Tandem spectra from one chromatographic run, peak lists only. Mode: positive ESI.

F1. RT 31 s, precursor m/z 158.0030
ion 78.998: 23 / ion 97.008: 59 / ion 106.992: 93 / ion 125.003: 100

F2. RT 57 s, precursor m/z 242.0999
ion 87.044: 4 / ion 99.044: 3 / ion 108.081: 2 / ion 110.060: 2 /
ion 111.045: 2 / ion 124.076: 3 / ion 125.023: 3 / ion 126.055: 3 /
ion 136.076: 2 / ion 150.091: 4 / ion 151.075: 3 / ion 154.086: 3 /
ion 155.034: 3 / ion 157.038: 3 / ion 164.070: 2 / ion 164.106: 3 /
ion 168.065: 3 / ion 168.101: 3 / ion 178.086: 4 / ion 182.081: 5 /
ion 182.117: 5 / ion 196.133: 3 / ion 201.073: 4 / ion 210.074: 4 /
ion 224.091: 5 / ion 224.127: 5 / ion 224.163: 3 / ion 242.099: 100

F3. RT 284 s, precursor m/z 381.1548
ion 145.101: 35 / ion 157.101: 34 / ion 171.117: 36 / ion 173.096: 39 /
ion 183.116: 36 / ion 185.096: 38 / ion 185.133: 32 / ion 187.112: 34 /
ion 201.091: 36 / ion 215.107: 52 / ion 229.085: 36 / ion 229.122: 48 /
ion 243.101: 39 / ion 243.138: 33 / ion 257.116: 55 / ion 271.133: 58 /
ion 275.129: 41 / ion 285.113: 47 / ion 289.145: 35 / ion 299.129: 64 /
ion 303.125: 47 / ion 317.139: 85 / ion 321.139: 33 / ion 335.149: 46 /
ion 345.134: 68 / ion 349.139: 75 / ion 363.146: 100 / ion 364.140: 61

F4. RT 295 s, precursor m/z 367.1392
ion 145.101: 45 / ion 157.101: 46 / ion 171.117: 44 / ion 173.096: 49 /
ion 187.112: 45 / ion 199.112: 43 / ion 201.091: 50 / ion 215.107: 53 /
ion 229.086: 45 / ion 229.122: 65 / ion 243.102: 56 / ion 243.138: 49 /
ion 257.117: 64 / ion 261.113: 56 / ion 275.130: 43 / ion 285.113: 50 /
ion 285.149: 47 / ion 289.109: 52 / ion 303.124: 81 / ion 303.160: 48 /
ion 321.134: 55 / ion 331.118: 53 / ion 331.155: 53 / ion 335.122: 60 /
ion 349.130: 100 / ion 349.169: 51 / ion 350.164: 54 / ion 367.142: 92

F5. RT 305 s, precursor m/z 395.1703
ion 109.065: 38 / ion 157.101: 48 / ion 199.112: 35 / ion 201.091: 33 /
ion 211.112: 36 / ion 215.107: 36 / ion 225.128: 34 / ion 229.086: 34 /
ion 229.122: 43 / ion 243.100: 37 / ion 243.138: 39 / ion 257.116: 43 /
ion 271.133: 57 / ion 285.114: 39 / ion 285.149: 40 / ion 299.129: 48 /
ion 303.126: 33 / ion 313.144: 57 / ion 317.140: 50 / ion 331.120: 37 /
ion 331.155: 60 / ion 345.142: 39 / ion 359.150: 69 / ion 360.149: 33 /
ion 363.158: 46 / ion 377.124: 33 / ion 377.163: 100 / ion 378.158: 48

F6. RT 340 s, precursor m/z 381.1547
ion 145.101: 44 / ion 157.101: 49 / ion 159.080: 44 / ion 171.117: 53 /
ion 173.096: 59 / ion 187.112: 56 / ion 201.091: 45 / ion 215.107: 60 /
ion 229.122: 71 / ion 239.107: 44 / ion 243.102: 65 / ion 243.138: 57 /
ion 257.117: 81 / ion 271.133: 56 / ion 275.128: 56 / ion 285.113: 58 /
ion 289.144: 52 / ion 299.129: 65 / ion 299.165: 46 / ion 303.124: 83 /
ion 317.139: 96 / ion 317.175: 52 / ion 335.150: 62 / ion 345.134: 63 /
ion 345.171: 66 / ion 349.134: 61 / ion 363.141: 87 / ion 381.153: 100

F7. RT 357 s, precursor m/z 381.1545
ion 145.101: 48 / ion 157.101: 53 / ion 171.117: 45 / ion 173.096: 56 /
ion 187.112: 48 / ion 199.112: 50 / ion 201.091: 44 / ion 215.107: 66 /
ion 229.122: 66 / ion 243.102: 55 / ion 243.138: 52 / ion 257.117: 65 /
ion 261.112: 46 / ion 271.133: 62 / ion 275.128: 51 / ion 285.112: 63 /
ion 285.149: 59 / ion 299.164: 52 / ion 303.123: 76 / ion 317.139: 64 /
ion 317.175: 46 / ion 335.149: 55 / ion 345.132: 56 / ion 345.170: 74 /
ion 349.130: 56 / ion 363.144: 77 / ion 363.181: 65 / ion 381.151: 100

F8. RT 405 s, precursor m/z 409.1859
ion 157.101: 65 / ion 173.096: 56 / ion 199.112: 53 / ion 201.091: 53 /
ion 203.107: 57 / ion 211.113: 55 / ion 215.107: 55 / ion 229.122: 70 /
ion 239.108: 51 / ion 243.101: 60 / ion 243.138: 61 / ion 253.123: 69 /
ion 257.117: 51 / ion 271.133: 81 / ion 285.149: 84 / ion 299.128: 60 /
ion 313.143: 89 / ion 317.139: 57 / ion 331.118: 52 / ion 331.155: 87 /
ion 345.170: 74 / ion 359.150: 60 / ion 373.163: 56 / ion 374.166: 60 /
ion 377.163: 55 / ion 391.174: 100 / ion 392.177: 69 / ion 409.190: 91

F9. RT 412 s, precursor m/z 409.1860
ion 119.086: 64 / ion 157.101: 53 / ion 171.117: 46 / ion 173.096: 55 /
ion 185.096: 52 / ion 187.112: 53 / ion 199.112: 48 / ion 211.112: 49 /
ion 215.107: 57 / ion 225.128: 60 / ion 229.123: 67 / ion 243.102: 50 /
ion 243.138: 62 / ion 253.123: 54 / ion 257.118: 63 / ion 271.133: 64 /
ion 285.149: 73 / ion 299.128: 69 / ion 303.159: 51 / ion 313.144: 96 /
ion 331.154: 100 / ion 345.170: 60 / ion 359.150: 67 / ion 373.163: 59 /
ion 374.166: 48 / ion 377.163: 58 / ion 391.175: 70 / ion 392.176: 52

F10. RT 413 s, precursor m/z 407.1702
ion 93.070: 25 / ion 107.086: 29 / ion 145.101: 24 / ion 159.081: 24 /
ion 183.116: 23 / ion 185.096: 23 / ion 199.112: 23 / ion 213.127: 23 /
ion 215.107: 23 / ion 227.106: 28 / ion 229.122: 24 / ion 241.123: 25 /
ion 255.139: 23 / ion 269.117: 35 / ion 283.133: 34 / ion 297.149: 24 /
ion 301.144: 33 / ion 311.128: 30 / ion 329.139: 44 / ion 329.175: 26 /
ion 343.154: 24 / ion 357.132: 23 / ion 361.164: 26 / ion 371.188: 25 /
ion 375.143: 29 / ion 389.152: 26 / ion 389.203: 32 / ion 407.169: 100

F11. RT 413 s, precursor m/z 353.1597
ion 119.086: 25 / ion 145.101: 29 / ion 159.117: 27 / ion 161.096: 23 /
ion 171.117: 28 / ion 173.096: 36 / ion 187.112: 36 / ion 201.091: 34 /
ion 201.127: 22 / ion 205.122: 21 / ion 215.107: 46 / ion 219.102: 25 /
ion 229.122: 39 / ion 233.117: 27 / ion 243.101: 35 / ion 247.096: 24 /
ion 247.133: 32 / ion 257.117: 27 / ion 261.114: 35 / ion 275.127: 49 /
ion 289.143: 28 / ion 293.138: 30 / ion 303.122: 32 / ion 317.174: 23 /
ion 321.133: 33 / ion 335.148: 29 / ion 336.150: 25 / ion 353.157: 100

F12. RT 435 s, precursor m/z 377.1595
ion 81.071: 35 / ion 105.070: 27 / ion 109.065: 28 / ion 137.060: 31 /
ion 161.096: 27 / ion 171.117: 30 / ion 211.112: 32 / ion 215.107: 29 /
ion 229.123: 27 / ion 239.107: 32 / ion 239.143: 28 / ion 253.123: 28 /
ion 253.159: 27 / ion 257.117: 34 / ion 271.133: 32 / ion 285.149: 27 /
ion 299.128: 31 / ion 299.165: 41 / ion 313.143: 29 / ion 313.180: 30 /
ion 317.139: 35 / ion 327.122: 28 / ion 331.154: 37 / ion 341.176: 32 /
ion 345.133: 41 / ion 359.148: 39 / ion 359.186: 53 / ion 377.159: 100

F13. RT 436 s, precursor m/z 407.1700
ion 107.086: 26 / ion 119.086: 26 / ion 157.101: 26 / ion 171.117: 26 /
ion 173.096: 25 / ion 199.112: 23 / ion 211.112: 23 / ion 215.106: 24 /
ion 227.107: 28 / ion 241.123: 38 / ion 255.139: 28 / ion 269.117: 38 /
ion 283.133: 24 / ion 287.129: 24 / ion 297.149: 24 / ion 301.144: 25 /
ion 311.128: 24 / ion 311.164: 28 / ion 329.139: 36 / ion 329.175: 26 /
ion 343.154: 28 / ion 347.148: 23 / ion 361.163: 22 / ion 371.186: 25 /
ion 375.142: 34 / ion 389.154: 38 / ion 389.203: 25 / ion 407.167: 100

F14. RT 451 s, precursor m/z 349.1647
ion 81.071: 43 / ion 145.102: 36 / ion 157.101: 34 / ion 159.117: 34 /
ion 169.101: 31 / ion 171.117: 40 / ion 173.096: 33 / ion 183.117: 40 /
ion 187.112: 37 / ion 197.133: 31 / ion 201.091: 31 / ion 211.112: 31 /
ion 215.107: 41 / ion 225.127: 37 / ion 229.123: 52 / ion 243.138: 60 /
ion 257.117: 33 / ion 257.154: 39 / ion 271.133: 57 / ion 285.149: 38 /
ion 285.185: 34 / ion 289.145: 40 / ion 303.160: 52 / ion 313.143: 30 /
ion 313.180: 32 / ion 331.154: 61 / ion 331.192: 48 / ion 349.164: 100

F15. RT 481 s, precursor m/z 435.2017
ion 95.050: 45 / ion 105.070: 38 / ion 109.065: 38 / ion 119.086: 43 /
ion 123.080: 39 / ion 135.080: 49 / ion 137.059: 38 / ion 145.101: 39 /
ion 149.097: 38 / ion 157.101: 41 / ion 161.096: 41 / ion 171.117: 37 /
ion 173.096: 48 / ion 187.112: 42 / ion 215.106: 39 / ion 223.113: 41 /
ion 241.123: 41 / ion 279.137: 40 / ion 283.133: 38 / ion 285.149: 41 /
ion 297.149: 45 / ion 311.165: 37 / ion 325.143: 42 / ion 343.154: 50 /
ion 357.170: 52 / ion 389.197: 38 / ion 403.179: 46 / ion 417.187: 100

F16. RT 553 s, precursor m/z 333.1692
ion 105.070: 8 / ion 107.086: 8 / ion 119.086: 8 / ion 133.101: 8 /
ion 143.086: 8 / ion 145.102: 10 / ion 157.101: 11 / ion 159.117: 8 /
ion 161.096: 8 / ion 171.117: 12 / ion 185.096: 8 / ion 185.132: 9 /
ion 199.112: 13 / ion 213.127: 10 / ion 227.107: 10 / ion 227.143: 9 /
ion 231.138: 7 / ion 241.123: 12 / ion 255.138: 13 / ion 259.134: 8 /
ion 273.113: 7 / ion 273.149: 15 / ion 287.165: 7 / ion 287.201: 9 /
ion 301.144: 14 / ion 315.159: 10 / ion 315.196: 14 / ion 333.168: 100

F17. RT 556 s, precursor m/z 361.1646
ion 95.086: 30 / ion 107.086: 40 / ion 119.086: 36 / ion 133.101: 36 /
ion 143.086: 30 / ion 145.101: 36 / ion 157.102: 36 / ion 159.117: 39 /
ion 173.097: 35 / ion 199.112: 34 / ion 213.127: 38 / ion 223.113: 36 /
ion 227.107: 40 / ion 241.123: 56 / ion 255.138: 46 / ion 269.117: 45 /
ion 269.154: 33 / ion 283.133: 48 / ion 283.169: 57 / ion 287.162: 32 /
ion 301.143: 60 / ion 301.180: 40 / ion 311.164: 32 / ion 315.196: 36 /
ion 329.175: 53 / ion 343.153: 30 / ion 343.190: 63 / ion 361.163: 100

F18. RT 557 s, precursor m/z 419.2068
ion 81.071: 27 / ion 93.071: 29 / ion 95.050: 27 / ion 95.086: 35 /
ion 105.070: 30 / ion 107.086: 33 / ion 109.102: 29 / ion 119.086: 35 /
ion 123.081: 27 / ion 133.101: 30 / ion 135.081: 27 / ion 145.101: 34 /
ion 147.080: 26 / ion 173.096: 26 / ion 187.112: 28 / ion 197.133: 29 /
ion 203.108: 24 / ion 211.113: 27 / ion 221.133: 24 / ion 225.128: 36 /
ion 253.122: 29 / ion 267.139: 33 / ion 281.154: 28 / ion 327.161: 38 /
ion 341.176: 33 / ion 369.171: 25 / ion 387.179: 30 / ion 419.211: 100

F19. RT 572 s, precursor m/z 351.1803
ion 83.050: 71 / ion 107.086: 49 / ion 119.086: 41 / ion 121.101: 43 /
ion 133.101: 47 / ion 135.081: 40 / ion 147.117: 40 / ion 149.096: 65 /
ion 159.117: 48 / ion 161.132: 46 / ion 167.070: 72 / ion 171.117: 46 /
ion 175.112: 42 / ion 185.133: 48 / ion 189.127: 40 / ion 199.112: 53 /
ion 213.128: 53 / ion 217.121: 53 / ion 219.102: 54 / ion 231.138: 59 /
ion 241.122: 66 / ion 245.154: 44 / ion 251.127: 100 / ion 259.133: 60 /
ion 273.149: 64 / ion 291.160: 45 / ion 301.143: 67 / ion 319.154: 53

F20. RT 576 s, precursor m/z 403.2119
ion 81.071: 22 / ion 84.081: 22 / ion 85.065: 22 / ion 93.071: 28 /
ion 95.050: 24 / ion 95.086: 34 / ion 107.086: 27 / ion 109.065: 25 /
ion 119.086: 51 / ion 121.101: 25 / ion 133.102: 27 / ion 135.081: 24 /
ion 143.118: 46 / ion 145.101: 30 / ion 147.081: 24 / ion 149.096: 22 /
ion 159.117: 26 / ion 201.127: 23 / ion 215.108: 25 / ion 251.144: 22 /
ion 265.158: 24 / ion 269.153: 24 / ion 283.170: 25 / ion 311.165: 24 /
ion 325.180: 29 / ion 371.188: 22 / ion 385.199: 28 / ion 403.214: 100

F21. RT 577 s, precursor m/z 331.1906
ion 81.071: 36 / ion 84.081: 22 / ion 95.086: 22 / ion 107.086: 24 /
ion 119.086: 23 / ion 133.101: 22 / ion 145.102: 21 / ion 157.101: 30 /
ion 159.117: 22 / ion 161.096: 21 / ion 171.117: 28 / ion 173.096: 22 /
ion 183.117: 29 / ion 197.133: 28 / ion 211.112: 29 / ion 211.149: 23 /
ion 225.128: 26 / ion 239.107: 23 / ion 239.144: 22 / ion 253.159: 24 /
ion 257.117: 22 / ion 271.133: 39 / ion 271.170: 47 / ion 285.185: 37 /
ion 299.128: 20 / ion 299.164: 24 / ion 313.180: 61 / ion 331.191: 100

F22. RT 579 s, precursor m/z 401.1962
ion 93.070: 29 / ion 95.086: 40 / ion 105.070: 37 / ion 107.086: 39 /
ion 109.065: 29 / ion 119.086: 42 / ion 121.101: 27 / ion 131.086: 28 /
ion 133.101: 36 / ion 135.081: 31 / ion 145.101: 32 / ion 157.102: 43 /
ion 159.117: 27 / ion 171.117: 47 / ion 173.096: 27 / ion 185.133: 63 /
ion 189.090: 27 / ion 199.148: 43 / ion 209.133: 29 / ion 213.128: 35 /
ion 227.143: 43 / ion 231.138: 28 / ion 255.138: 52 / ion 259.169: 33 /
ion 287.164: 34 / ion 369.139: 48 / ion 383.226: 35 / ion 401.193: 100

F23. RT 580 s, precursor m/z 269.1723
ion 81.071: 39 / ion 93.071: 47 / ion 95.086: 54 / ion 105.071: 39 /
ion 107.086: 46 / ion 109.102: 36 / ion 121.102: 46 / ion 133.101: 38 /
ion 135.081: 48 / ion 135.117: 36 / ion 145.101: 37 / ion 149.097: 48 /
ion 159.081: 35 / ion 161.060: 100 / ion 163.076: 36 / ion 173.133: 38 /
ion 181.102: 40 / ion 191.107: 40 / ion 195.101: 37 / ion 195.138: 71 /
ion 209.096: 44 / ion 209.117: 48 / ion 209.133: 73 / ion 227.143: 47 /
ion 237.149: 36 / ion 241.159: 36 / ion 251.143: 40 / ion 251.201: 38

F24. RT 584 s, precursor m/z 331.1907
ion 81.071: 29 / ion 84.081: 21 / ion 95.086: 34 / ion 105.070: 25 /
ion 107.086: 23 / ion 119.086: 24 / ion 131.086: 22 / ion 133.101: 22 /
ion 145.101: 24 / ion 157.102: 23 / ion 169.101: 25 / ion 173.096: 23 /
ion 183.117: 31 / ion 187.112: 22 / ion 197.133: 30 / ion 211.112: 26 /
ion 225.128: 27 / ion 229.123: 23 / ion 243.139: 24 / ion 253.159: 28 /
ion 270.270: 31 / ion 271.134: 49 / ion 271.170: 47 / ion 285.185: 41 /
ion 299.136: 26 / ion 299.165: 29 / ion 313.180: 52 / ion 331.191: 100

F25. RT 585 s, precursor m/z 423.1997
ion 81.071: 15 / ion 95.086: 16 / ion 105.070: 14 / ion 107.086: 24 /
ion 109.065: 17 / ion 109.102: 15 / ion 119.086: 15 / ion 121.102: 18 /
ion 123.081: 13 / ion 133.101: 12 / ion 135.081: 16 / ion 145.101: 14 /
ion 147.080: 15 / ion 149.096: 13 / ion 153.055: 21 / ion 157.102: 16 /
ion 159.117: 15 / ion 161.096: 14 / ion 171.116: 14 / ion 173.097: 14 /
ion 183.117: 15 / ion 187.111: 14 / ion 189.090: 13 / ion 197.133: 14 /
ion 199.112: 12 / ion 201.128: 12 / ion 225.129: 14 / ion 423.200: 100

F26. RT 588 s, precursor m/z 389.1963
ion 93.070: 29 / ion 95.086: 22 / ion 107.086: 28 / ion 109.065: 21 /
ion 119.086: 31 / ion 121.102: 28 / ion 133.101: 26 / ion 145.101: 24 /
ion 157.101: 21 / ion 159.117: 24 / ion 171.117: 24 / ion 173.096: 20 /
ion 195.117: 20 / ion 209.132: 23 / ion 237.129: 22 / ion 241.122: 19 /
ion 251.143: 25 / ion 254.248: 25 / ion 255.251: 32 / ion 256.254: 59 /
ion 269.153: 27 / ion 283.133: 21 / ion 297.149: 30 / ion 311.164: 29 /
ion 329.175: 28 / ion 357.170: 34 / ion 371.224: 22 / ion 389.195: 100

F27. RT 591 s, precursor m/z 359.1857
ion 81.071: 29 / ion 93.070: 31 / ion 95.086: 39 / ion 107.086: 45 /
ion 109.102: 29 / ion 119.086: 43 / ion 133.102: 36 / ion 143.086: 30 /
ion 145.101: 39 / ion 159.118: 30 / ion 171.117: 34 / ion 173.097: 34 /
ion 183.117: 32 / ion 197.133: 38 / ion 211.112: 38 / ion 211.148: 35 /
ion 225.128: 42 / ion 239.143: 53 / ion 267.138: 45 / ion 281.154: 42 /
ion 285.149: 34 / ion 299.165: 64 / ion 310.128: 55 / ion 327.159: 52 /
ion 327.196: 42 / ion 341.174: 34 / ion 341.211: 47 / ion 359.184: 100

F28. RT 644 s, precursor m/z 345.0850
ion 81.071: 9 / ion 93.071: 7 / ion 95.086: 9 / ion 105.070: 7 /
ion 107.086: 9 / ion 109.065: 5 / ion 109.102: 8 / ion 119.086: 9 /
ion 121.102: 9 / ion 131.086: 6 / ion 133.101: 7 / ion 145.101: 5 /
ion 147.117: 6 / ion 157.102: 6 / ion 159.117: 6 / ion 171.118: 6 /
ion 183.117: 5 / ion 187.113: 5 / ion 211.148: 5 / ion 225.164: 6 /
ion 239.143: 5 / ion 253.160: 6 / ion 271.170: 7 / ion 285.185: 12 /
ion 313.180: 15 / ion 313.217: 11 / ion 327.233: 5 / ion 345.085: 100

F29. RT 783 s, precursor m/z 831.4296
ion 85.102: 1 / ion 90.977: 4 / ion 144.965: 1 / ion 152.872: 2 /
ion 158.964: 4 / ion 166.156: 1 / ion 192.027: 2 / ion 198.964: 2 /
ion 198.977: 2 / ion 218.920: 2 / ion 226.952: 4 / ion 228.976: 2 /
ion 270.986: 18 / ion 273.181: 6 / ion 286.983: 4 / ion 288.997: 5 /
ion 294.724: 2 / ion 321.179: 9 / ion 329.028: 27 / ion 490.773: 2 /
ion 525.504: 2 / ion 555.222: 36 / ion 584.756: 1 / ion 587.459: 2 /
ion 603.221: 36 / ion 603.316: 2 / ion 626.514: 4 / ion 831.430: 100

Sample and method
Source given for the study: environmental samples
Instrument: Q Exactive
Preparation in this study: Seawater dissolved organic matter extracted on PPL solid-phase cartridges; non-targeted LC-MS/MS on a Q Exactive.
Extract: PPL solid-phase extraction
Material: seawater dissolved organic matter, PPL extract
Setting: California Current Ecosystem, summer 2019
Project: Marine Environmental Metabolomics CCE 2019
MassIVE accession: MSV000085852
